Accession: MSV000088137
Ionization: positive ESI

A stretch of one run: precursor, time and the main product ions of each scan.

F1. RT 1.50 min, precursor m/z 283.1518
| Peak m/z | relative abundance [%] |
| --- | --- |
| 57.0703 | 4 |
| 70.0654 | 5 |
| 89.0598 | 7 |
| 91.8883 | 5 |
| 109.1013 | 3 |
| 133.0863 | 4 |
| 164.9205 | 7 |
| 164.9302 | 4 |
| 208.9088 | 3 |
| 283.1516 | 100 |

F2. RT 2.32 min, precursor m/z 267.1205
| Peak m/z | relative abundance [%] |
| --- | --- |
| 81.0701 | 5 |
| 93.0700 | 5 |
| 95.0854 | 4 |
| 107.0855 | 5 |
| 123.0806 | 4 |
| 135.0806 | 6 |
| 209.1174 | 6 |
| 233.1535 | 8 |
| 251.1754 | 7 |
| 267.1203 | 100 |

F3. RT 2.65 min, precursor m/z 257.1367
| Peak m/z | relative abundance [%] |
| --- | --- |
| 93.0699 | 12 |
| 95.0856 | 13 |
| 99.0440 | 13 |
| 101.0598 | 9 |
| 111.0806 | 15 |
| 123.0805 | 9 |
| 165.0911 | 14 |
| 223.0968 | 11 |
| 223.1330 | 9 |
| 257.1362 | 100 |

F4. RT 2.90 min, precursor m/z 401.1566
| Peak m/z | relative abundance [%] |
| --- | --- |
| 86.0964 | 6 |
| 89.0597 | 6 |
| 91.8877 | 5 |
| 95.0492 | 6 |
| 99.0440 | 5 |
| 109.0650 | 5 |
| 141.0912 | 4 |
| 204.0762 | 8 |
| 221.1536 | 7 |
| 401.1570 | 100 |

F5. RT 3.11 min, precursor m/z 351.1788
| Peak m/z | relative abundance [%] |
| --- | --- |
| 85.0648 | 6 |
| 99.0442 | 9 |
| 109.0649 | 5 |
| 123.0806 | 6 |
| 145.1013 | 6 |
| 187.1120 | 6 |
| 196.0970 | 8 |
| 333.1672 | 5 |
| 335.2195 | 5 |
| 351.1779 | 100 |

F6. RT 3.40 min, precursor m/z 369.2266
| Peak m/z | relative abundance [%] |
| --- | --- |
| 83.0494 | 13 |
| 93.0701 | 11 |
| 109.0651 | 10 |
| 127.0758 | 12 |
| 161.0966 | 12 |
| 189.0919 | 13 |
| 211.1123 | 10 |
| 255.1385 | 11 |
| 297.1488 | 14 |
| 369.2249 | 100 |

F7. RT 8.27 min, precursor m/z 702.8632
| Peak m/z | relative abundance [%] |
| --- | --- |
| 90.9767 | 48 |
| 91.8876 | 3 |
| 158.9641 | 55 |
| 226.9515 | 100 |
| 227.9552 | 3 |
| 294.9391 | 5 |
| 362.9265 | 14 |
| 430.9139 | 3 |

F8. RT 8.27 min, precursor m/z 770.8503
| Peak m/z | relative abundance [%] |
| --- | --- |
| 90.9766 | 50 |
| 91.8869 | 3 |
| 91.8899 | 4 |
| 158.9641 | 59 |
| 159.9673 | 3 |
| 226.9515 | 100 |
| 227.9549 | 4 |
| 294.9382 | 3 |
| 362.9260 | 8 |
| 430.9138 | 3 |

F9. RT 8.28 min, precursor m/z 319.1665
| Peak m/z | relative abundance [%] |
| --- | --- |
| 64.9778 | 3 |
| 90.9767 | 12 |
| 182.8945 | 3 |
| 184.8893 | 100 |
| 196.1557 | 2 |
| 252.8764 | 24 |
| 319.1667 | 68 |

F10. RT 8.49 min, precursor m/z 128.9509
| Peak m/z | relative abundance [%] |
| --- | --- |
| 77.9989 | 15 |
| 84.0445 | 4 |
| 86.0065 | 7 |
| 87.0041 | 100 |
| 88.9526 | 5 |
| 96.0093 | 8 |
| 111.9685 | 5 |
| 112.9669 | 2 |
| 113.9638 | 57 |
